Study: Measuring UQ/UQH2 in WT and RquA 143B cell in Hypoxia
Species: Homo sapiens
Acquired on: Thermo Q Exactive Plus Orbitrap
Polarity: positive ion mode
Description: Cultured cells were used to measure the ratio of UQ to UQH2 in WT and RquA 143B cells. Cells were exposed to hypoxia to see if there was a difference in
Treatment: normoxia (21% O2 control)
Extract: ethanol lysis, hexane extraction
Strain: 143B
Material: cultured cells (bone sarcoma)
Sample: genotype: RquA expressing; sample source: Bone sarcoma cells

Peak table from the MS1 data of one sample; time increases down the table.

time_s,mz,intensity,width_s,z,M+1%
358,953.759,3.2e4,6,-,-
358,835.602,3.0e4,1,-,-
358,844.618,3.8e4,45,-,-
359,865.660,3.9e4,11,-,-
359,886.659,3.3e4,1,-,-
359,790.624,8.9e4,15,-,-
359,948.800,4.7e4,5,1,63
359,793.576,3.3e4,1,-,-
359,922.781,7.4e4,6,-,-
359,605.621,5.7e4,10,-,-
359,813.610,3.8e4,2,-,-
360,943.714,4.2e4,6,-,-
360,724.512,4.1e4,46,-,-
360,624.608,3.5e4,8,-,-
360,928.741,3.7e4,5,-,-
360,923.786,5.9e4,6,-,-
362,729.518,3.1e4,45,-,-
362,685.555,8.1e4,6,1,54
362,927.742,5.5e4,7,-,-
362,744.588,5.5e4,2,-,-
362,893.697,3.6e4,9,-,-
362,819.589,3.5e4,29,-,-
362,917.700,3.0e4,6,-,-
363,793.583,3.2e4,6,-,-
363,753.550,3.1e4,7,-,-
363,840.514,3.1e4,2,-,-
363,826.574,3.1e4,3,-,-
363,780.576,1.3e5,71,-,-
363,664.693,3.8e4,6,-,-
363,605.606,3.5e4,1,-,-
363,826.550,3.3e4,2,-,-
363,745.614,3.3e4,5,-,-
363,714.514,3.0e4,15,-,-
363,766.566,6.0e4,8,-,-
363,813.613,3.1e4,13,-,-
364,605.621,4.3e4,2,-,-
365,898.752,4.9e4,10,-,-
365,862.724,3.8e4,3,-,-
365,820.746,3.3e4,2,-,-
366,893.701,4.7e4,14,-,-
366,872.759,4.0e4,9,-,-
366,877.720,4.1e4,8,-,-
366,605.606,3.6e4,1,-,-
366,820.744,7.0e4,3,-,-
366,851.709,6.0e4,9,1,50
366,744.589,5.5e4,2,-,-
366,874.789,3.0e4,12,-,-
366,821.761,3.4e4,7,-,-
367,842.680,6.6e4,16,1,49
367,744.490,6.3e4,38,-,-
367,846.773,4.6e4,6,1,72
367,607.634,3.3e4,5,-,-
367,868.687,3.0e4,8,-,-
367,603.526,3.3e4,10,-,-
368,826.707,4.4e4,7,-,-
368,605.621,4.2e4,1,-,-
368,825.696,7.5e4,8,-,-
369,841.674,5.7e4,7,-,-
369,798.530,3.0e4,7,-,-
369,815.644,7.9e4,14,-,-
369,638.632,5.4e4,3,1,54
369,867.687,4.2e4,12,-,-
370,799.680,6.6e4,7,-,-
371,794.740,3.6e4,2,-,-
371,766.563,5.7e4,17,-,-
371,605.607,3.4e4,1,-,-
372,781.574,5.0e4,29,-,-
372,639.628,3.3e4,2,-,-
372,744.611,5.9e4,10,-,-
373,605.620,3.8e4,1,-,-
373,636.584,3.5e4,3,-,-
373,605.606,3.6e4,1,-,-
374,819.595,3.2e4,8,-,-
375,930.761,3.0e4,5,-,-
375,945.727,3.6e4,9,-,-
375,826.551,3.5e4,24,-,-
375,813.624,3.2e4,3,-,-
375,865.665,3.1e4,12,-,-
376,790.629,6.4e4,22,-,-
376,929.758,4.2e4,8,1,76
376,624.593,4.2e4,1,1,53
376,870.872,3.0e4,6,-,-
376,687.567,6.1e4,6,-,-
376,744.589,5.2e4,2,-,-
376,846.646,3.3e4,3,-,-
376,700.515,3.3e4,9,-,-
376,924.796,4.5e4,8,1,68
377,772.277,4.7e4,5,-,-
377,916.752,5.8e4,5,1,70
377,842.654,3.6e4,2,-,-
377,824.644,3.5e4,1,-,-
377,641.638,5.7e4,5,-,-
377,773.277,4.2e4,4,1,72
378,846.659,3.3e4,2,-,-
378,646.634,3.3e4,2,-,-
379,640.634,1.2e5,5,-,-
379,744.588,5.0e4,1,-,-
379,863.680,3.2e4,9,-,-
379,919.716,4.7e4,11,-,-
379,804.570,3.5e4,6,-,-
379,644.636,3.1e4,15,-,-
379,798.530,3.0e4,7,-,-
379,668.619,9.0e4,27,-,-
379,744.611,5.1e4,2,-,-
379,903.739,4.6e4,8,-,-
379,842.679,4.3e4,3,-,-
379,609.580,3.9e4,20,-,-
379,603.524,3.4e4,11,-,-
380,898.763,3.5e4,1,-,-
380,824.670,3.9e4,3,1,43
380,819.595,2.9e4,11,-,-
380,629.633,8.1e4,19,-,-
380,920.715,3.3e4,8,-,-
380,605.621,4.4e4,15,-,-
381,636.587,5.3e4,14,-,-
381,865.685,3.1e4,3,-,-
381,846.668,4.1e4,21,-,-
382,842.678,3.5e4,1,-,-
382,640.643,1.6e5,71,-,-
382,629.635,9.3e4,19,-,-
382,744.588,5.6e4,2,-,-
382,818.585,5.2e4,14,-,-
382,624.601,5.0e4,32,-,-
382,669.624,4.2e4,26,-,-
382,646.633,4.0e4,17,-,-
382,800.642,3.6e4,9,-,-
382,863.683,3.4e4,10,-,-
382,791.546,3.3e4,22,-,-
382,870.866,3.3e4,32,-,-
382,896.879,3.2e4,2,-,-
382,865.668,2.9e4,1,-,-
382,605.606,3.5e4,1,-,-
383,791.522,3.4e4,5,-,-
383,813.687,3.0e4,6,-,-
384,824.666,3.5e4,2,-,-
384,788.893,3.1e4,10,-,-
384,791.546,3.0e4,3,-,-
385,879.621,3.2e4,1,-,-
385,824.643,3.1e4,2,-,-
385,793.584,3.6e4,29,-,-
386,824.669,3.8e4,1,-,-
386,896.896,3.4e4,24,-,-
386,744.587,4.6e4,9,-,-
386,766.567,4.3e4,4,1,55
386,650.644,3.3e4,33,-,-
386,681.489,3.1e4,13,-,-
386,842.654,3.0e4,6,-,-
386,847.673,3.1e4,25,-,-
386,744.610,5.0e4,1,-,-
387,605.606,3.0e4,2,-,-
387,879.612,3.2e4,7,1,61
387,791.546,3.1e4,1,-,-
388,664.619,4.6e4,26,-,-
388,636.599,3.4e4,1,1,40
388,824.668,3.6e4,3,-,-
389,638.609,1.6e5,29,-,-
389,804.575,3.2e4,5,1,55
389,842.652,3.0e4,2,-,-
390,744.608,4.9e4,7,-,-
390,696.651,4.6e4,27,-,-
390,848.654,4.0e4,3,1,64
391,791.522,3.6e4,4,-,-
391,798.529,2.9e4,56,-,-
391,605.621,3.9e4,4,-,-
391,806.571,3.7e4,17,1,46
391,603.527,3.3e4,8,-,-
392,791.546,3.1e4,3,-,-
393,652.628,3.8e4,28,-,-
393,895.715,1.2e5,7,-,-
393,879.763,1.2e5,5,1,61
393,874.787,1.0e5,7,1,66
393,900.794,4.1e4,8,-,-
393,922.735,4.0e4,7,1,69
393,906.758,3.8e4,9,-,-
393,824.663,3.4e4,14,-,-
394,818.585,4.4e4,8,-,-
394,660.660,3.9e4,5,-,-
394,896.720,7.2e4,7,1,59
394,921.730,6.1e4,11,-,-
394,905.755,5.5e4,10,-,-
394,881.765,3.2e4,7,-,-
394,800.641,3.1e4,3,-,-
395,869.699,1.4e5,7,1,61
395,605.619,3.4e4,3,-,-
395,848.790,1.1e5,4,1,57
395,822.776,3.6e4,2,-,-
395,896.881,3.3e4,18,-,-
395,813.623,3.1e4,12,-,-
395,636.587,3.9e4,9,-,-
396,879.742,7.6e4,2,1,45
396,848.766,7.2e4,4,-,-
396,744.586,4.7e4,4,-,-
397,879.621,3.9e4,3,-,-
397,752.544,3.2e4,12,-,-
397,800.661,3.1e4,4,-,-
397,646.635,3.2e4,3,-,-
398,827.710,1.5e5,5,1,56
398,660.666,3.4e4,8,-,-
398,605.605,3.3e4,1,-,-
398,843.685,1.2e5,6,-,-
398,639.613,7.5e4,28,-,-
398,822.757,7.3e4,6,-,-
398,823.777,4.5e4,4,-,-
398,744.608,4.3e4,2,-,-
399,844.674,3.9e4,2,-,-
400,880.620,3.8e4,9,-,-
400,744.609,4.1e4,1,1,53
400,781.571,3.9e4,18,-,-
400,842.653,3.2e4,6,-,-
402,879.614,5.7e4,10,-,-
402,834.583,3.2e4,3,-,-
403,667.641,4.9e4,24,-,-
403,793.583,3.0e4,9,-,-
403,744.609,4.4e4,2,1,50
404,818.574,3.8e4,8,-,-
404,666.638,8.9e4,27,-,-
404,744.587,3.6e4,1,1,52
405,605.620,3.9e4,4,-,-
405,646.640,3.3e4,5,-,-
405,744.607,4.6e4,1,-,-
405,624.604,3.2e4,5,1,46
406,804.575,3.1e4,23,-,-
407,744.587,3.7e4,4,-,-
407,766.558,3.4e4,4,-,-
407,893.719,3.1e4,2,-,-
408,624.610,3.2e4,3,-,-
408,800.663,3.1e4,1,-,-
409,605.620,4.1e4,5,-,-
410,867.735,4.2e4,5,-,-
412,818.589,4.5e4,11,-,-
412,744.608,4.2e4,3,1,46
412,766.557,3.7e4,1,-,-
412,883.713,3.3e4,7,1,55
413,841.721,3.2e4,3,-,-
413,826.551,3.0e4,20,-,-
413,629.636,7.6e4,46,-,-
413,641.647,7.4e4,69,-,-
413,638.623,5.7e4,40,1,43
413,870.871,3.6e4,31,-,-
413,660.665,3.5e4,15,-,-
413,896.892,3.5e4,4,-,-
413,781.560,3.0e4,2,-,-
414,605.620,3.7e4,5,-,-
415,744.587,3.7e4,3,-,-
415,629.629,6.6e4,2,-,-
416,806.569,3.2e4,15,-,-
416,744.586,3.6e4,2,-,-
418,766.570,3.8e4,12,-,-
418,781.564,3.0e4,2,-,-
420,781.571,3.0e4,5,-,-
420,896.889,3.6e4,6,-,-
422,903.830,6.1e4,7,-,-
423,923.746,1.5e5,7,1,62
423,902.821,1.1e5,7,-,-
423,824.668,3.3e4,15,-,-
424,909.780,5.3e4,7,-,-
424,646.627,3.4e4,1,-,-
424,737.550,3.2e4,132,-,-
424,644.635,3.0e4,27,-,-
424,709.516,4.2e4,231,-,-
424,646.637,3.1e4,3,-,-
425,896.878,3.5e4,5,-,-
425,603.531,5.6e4,13,-,-
425,766.567,3.8e4,8,-,-
425,660.663,4.1e4,9,-,-
425,818.593,4.0e4,11,-,-
425,606.614,3.8e4,13,-,-
425,646.636,3.6e4,3,-,-
425,842.676,3.0e4,3,-,-
425,817.658,3.0e4,12,-,-
426,628.629,1.6e5,30,-,-
426,800.662,3.6e4,13,-,-
426,798.654,3.6e4,1,-,-
427,606.695,3.1e4,2,-,-
427,766.560,3.7e4,2,-,-
429,871.716,1.6e5,8,1,59
429,856.742,1.5e5,7,-,-
429,846.294,7.1e4,6,1,74
429,744.607,4.8e4,13,-,-
429,646.631,3.0e4,3,-,-
429,896.891,3.1e4,5,-,-
429,851.797,7.0e4,8,-,-
429,857.748,5.5e4,7,1,20
430,850.793,1.2e5,7,-,-
430,766.563,3.1e4,1,-,-
430,873.721,4.3e4,7,-,-
430,628.622,1.4e5,2,-,-
430,606.700,3.8e4,10,-,-
431,893.704,3.0e4,19,-,-
431,818.584,3.8e4,1,-,-
432,766.559,3.4e4,1,-,-
433,766.570,3.7e4,8,1,48
433,660.658,3.1e4,2,-,-
434,629.625,6.3e4,2,-,-
434,896.878,3.5e4,2,-,-
435,660.665,3.0e4,3,-,-
436,829.728,4.0e4,8,1,64
437,766.564,3.8e4,3,-,-
438,766.574,3.4e4,2,-,-
438,800.665,3.1e4,1,-,-
439,606.629,3.7e4,23,-,-
439,815.635,3.4e4,6,-,-
439,844.619,3.3e4,48,-,-
439,824.667,3.0e4,1,-,-
439,800.641,3.6e4,5,-,-
440,628.629,1.5e5,37,-,-
440,605.607,3.4e4,25,-,-
440,896.899,3.3e4,6,-,-
440,624.604,3.0e4,5,1,49
440,646.635,3.0e4,17,1,51
441,824.642,3.1e4,6,-,-
441,911.735,3.4e4,6,-,-
441,660.662,3.1e4,5,-,-
443,766.558,3.5e4,1,-,-
444,895.732,4.3e4,3,-,-
444,781.567,3.9e4,22,-,-
444,701.407,3.8e4,14,-,-
445,766.570,4.2e4,4,-,-
445,824.642,3.5e4,6,-,-
447,895.726,3.7e4,4,-,-
447,842.653,3.2e4,10,-,-
450,869.746,5.5e4,7,-,-
450,776.633,4.2e4,7,-,-
450,824.667,3.5e4,3,-,-
450,618.626,3.7e4,4,-,-
450,842.677,3.3e4,5,-,-
451,893.700,3.0e4,42,-,-
452,650.645,3.1e4,15,-,-
453,895.716,4.0e4,8,-,-
453,917.810,3.4e4,10,-,-
453,766.571,3.9e4,7,1,51
455,842.678,3.3e4,8,-,-
455,824.643,3.2e4,2,-,-
455,766.576,3.5e4,1,1,62
457,935.805,5.4e4,9,1,75
457,824.669,3.7e4,3,-,-
458,951.776,3.9e4,9,-,-
458,800.663,4.1e4,3,-,-
458,842.655,3.5e4,2,-,-
458,824.644,3.8e4,3,-,-
458,834.599,4.3e4,35,-,-
460,824.667,4.0e4,4,-,-
460,660.661,3.3e4,9,-,-
460,606.616,3.6e4,4,1,47
461,909.259,1.3e5,11,-,-
461,911.255,3.5e4,11,-,-
461,842.652,3.1e4,2,-,-
462,911.796,3.8e4,7,-,-
463,925.761,1.2e5,9,-,-
463,910.258,7.3e4,10,-,-
463,904.838,7.0e4,8,-,-
463,704.799,5.4e4,21,-,-
463,927.762,3.8e4,10,1,48
463,806.571,3.4e4,17,-,-
463,842.678,3.3e4,3,-,-
463,896.895,3.0e4,9,-,-
463,926.764,8.2e4,10,-,-
463,905.855,4.2e4,8,-,-
463,629.636,6.8e4,18,-,-
463,896.887,3.7e4,6,-,-
463,606.632,3.7e4,11,-,-
463,842.654,3.4e4,3,-,-
465,766.565,4.5e4,14,-,-
465,643.663,3.1e4,8,-,-
466,824.644,3.6e4,5,-,-
466,824.668,3.4e4,3,-,-
466,705.802,3.0e4,19,-,-
467,629.637,5.8e4,3,-,-
467,638.625,5.1e4,71,-,-
467,800.663,3.9e4,4,-,-
468,884.774,8.1e4,10,-,-
468,629.629,5.9e4,1,-,-
468,900.750,6.8e4,9,-,-
469,883.772,1.5e5,10,-,-
469,878.827,6.6e4,10,-,-
470,901.749,3.6e4,9,-,-
470,899.746,9.9e4,12,-,-
470,800.641,3.4e4,5,-,-
470,646.638,3.0e4,3,-,-
470,842.676,3.4e4,2,-,-
470,747.830,3.0e4,6,-,-
471,824.668,3.5e4,2,-,-
471,824.643,3.3e4,1,-,-
472,806.573,3.2e4,8,-,-
472,879.838,3.3e4,7,-,-
472,734.828,4.1e4,29,-,-
473,606.631,4.4e4,11,-,-
473,766.567,4.8e4,10,1,41
474,800.661,3.8e4,2,-,-
474,629.634,7.2e4,7,-,-
474,812.638,7.1e4,4,-,-
474,618.626,5.1e4,32,-,-
474,896.889,4.0e4,6,1,56
474,842.652,3.5e4,9,-,-
474,660.665,3.4e4,14,1,47
474,646.633,3.4e4,22,1,42
474,605.608,3.2e4,8,-,-
474,752.543,3.2e4,19,-,-
475,718.817,5.7e4,27,-,-
475,644.635,3.0e4,4,-,-
